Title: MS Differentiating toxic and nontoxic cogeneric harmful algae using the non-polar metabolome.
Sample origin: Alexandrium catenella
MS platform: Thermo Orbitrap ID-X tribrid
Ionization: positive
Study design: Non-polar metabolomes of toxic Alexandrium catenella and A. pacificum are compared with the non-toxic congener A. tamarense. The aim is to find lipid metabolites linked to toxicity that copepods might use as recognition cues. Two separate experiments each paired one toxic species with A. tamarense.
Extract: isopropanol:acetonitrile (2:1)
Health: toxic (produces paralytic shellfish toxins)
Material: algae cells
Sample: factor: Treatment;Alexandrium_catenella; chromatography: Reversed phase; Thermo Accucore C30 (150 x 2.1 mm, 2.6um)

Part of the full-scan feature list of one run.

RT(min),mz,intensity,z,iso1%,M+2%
7.20,1419.127,8.7e5,1,88,-
7.20,969.694,8.2e5,-,-,-
7.21,391.284,4.7e6,-,-,-
7.21,959.731,3.4e6,1,75,27
7.21,1883.412,1.6e6,1,180,-
7.21,1858.400,1.3e6,-,-,-
7.21,1048.833,1.3e6,1,58,-
7.21,1808.385,1.1e6,-,-,-
7.21,1232.367,8.0e5,-,-,-
7.22,1019.710,3.8e6,1,79,36
7.22,1022.817,1.2e6,1,77,-
7.22,1006.865,1.1e6,1,78,-
7.22,943.679,7.5e5,-,-,-
7.23,922.771,4.4e6,1,57,27
7.23,1042.786,3.0e6,-,-,-
7.23,1229.345,2.1e6,1,96,90
7.23,906.776,2.0e6,1,70,-
7.23,992.849,2.0e6,1,54,-
7.23,824.677,1.8e6,1,70,-
7.23,1008.802,1.6e6,1,74,-
7.23,943.736,1.5e6,-,-,-
7.23,1407.137,1.3e6,1,93,-
7.23,866.723,1.0e6,-,-,-
7.23,983.810,9.3e5,-,-,-
7.23,1009.862,7.9e5,-,-,-
7.23,1044.792,7.7e5,-,-,-
7.23,279.159,7.2e5,-,-,-
7.23,844.651,5.3e5,-,-,-
7.24,912.765,4.9e6,1,83,23
7.24,908.770,3.5e6,1,76,31
7.24,786.701,3.1e6,1,60,-
7.24,922.786,2.5e6,1,74,48
7.24,965.800,2.0e6,1,30,-
7.24,850.692,1.8e6,-,-,-
7.24,1886.429,1.7e6,1,83,-
7.24,941.790,9.7e5,-,-,-
7.24,856.703,8.8e5,-,-,-
7.24,857.706,8.0e5,-,-,-
7.24,894.754,7.2e5,-,-,-
7.25,800.716,1.6e6,1,56,-
7.25,882.719,1.1e6,1,60,-
7.25,957.795,7.6e5,-,-,-
7.25,760.622,6.8e5,-,-,-
7.25,1836.415,6.6e5,-,-,-
7.25,896.733,5.8e5,-,-,-
7.26,908.734,3.7e6,1,65,-
7.26,1707.350,1.7e6,1,88,102
7.26,819.707,1.0e6,1,43,-
7.26,1860.415,1.0e6,-,-,-
7.26,917.722,9.4e5,-,-,-
7.26,843.648,9.0e5,-,-,-
7.26,845.723,8.9e5,1,85,-
7.26,919.757,8.3e5,-,-,-
7.26,1683.350,6.8e5,1,107,-
7.26,1810.397,6.4e5,-,-,-
7.26,897.754,5.2e5,-,-,-
7.26,1825.445,4.9e5,-,-,-
7.26,1501.967,4.8e5,-,-,-
7.27,867.647,4.3e6,1,55,-
7.27,964.796,3.8e6,-,-,-
7.27,900.707,3.1e6,1,67,-
7.27,886.750,2.5e6,1,68,-
7.27,915.717,2.3e6,-,-,-
7.27,1764.337,1.4e6,1,114,58
7.27,1008.859,1.0e6,-,-,-
7.27,1738.321,9.8e5,1,151,-
7.27,815.690,7.7e5,-,-,-
7.27,1325.026,7.5e5,-,-,-
7.27,978.812,7.0e5,1,47,-
7.27,842.724,6.2e5,-,-,-
7.27,924.793,5.8e5,-,-,-
7.27,909.637,5.4e5,1,78,-
7.27,597.488,4.8e5,-,-,-
7.28,868.760,2.2e6,1,50,-
7.28,890.781,2.2e6,1,79,-
7.28,867.705,2.0e6,1,63,-
7.28,876.708,1.7e6,1,57,34
7.28,1657.335,1.5e6,1,129,86
7.28,841.689,1.3e6,1,44,-
7.28,860.734,1.1e6,-,-,-
7.28,944.740,1.1e6,-,-,-
7.28,966.810,8.7e5,1,88,-
7.28,1631.320,7.4e5,1,107,-
7.28,1022.873,6.7e5,1,75,-
7.28,992.827,5.9e5,1,74,-
7.28,918.813,5.8e5,-,-,-
7.28,929.735,5.5e5,-,-,-
7.28,810.718,5.4e5,1,77,-
7.28,961.651,5.0e5,-,-,-
7.29,762.661,3.8e6,1,50,-
7.29,906.812,3.3e6,1,72,25
7.29,946.843,2.7e6,1,56,30
7.29,920.828,2.3e6,1,44,-
7.29,791.616,2.1e6,1,53,-
7.29,1376.952,2.0e6,1,74,53
7.29,842.745,1.7e6,1,70,-
7.29,1421.153,1.2e6,1,129,53
7.29,982.808,1.1e6,-,-,-
7.29,1861.423,1.1e6,1,119,76
7.29,1024.781,9.0e5,1,59,-
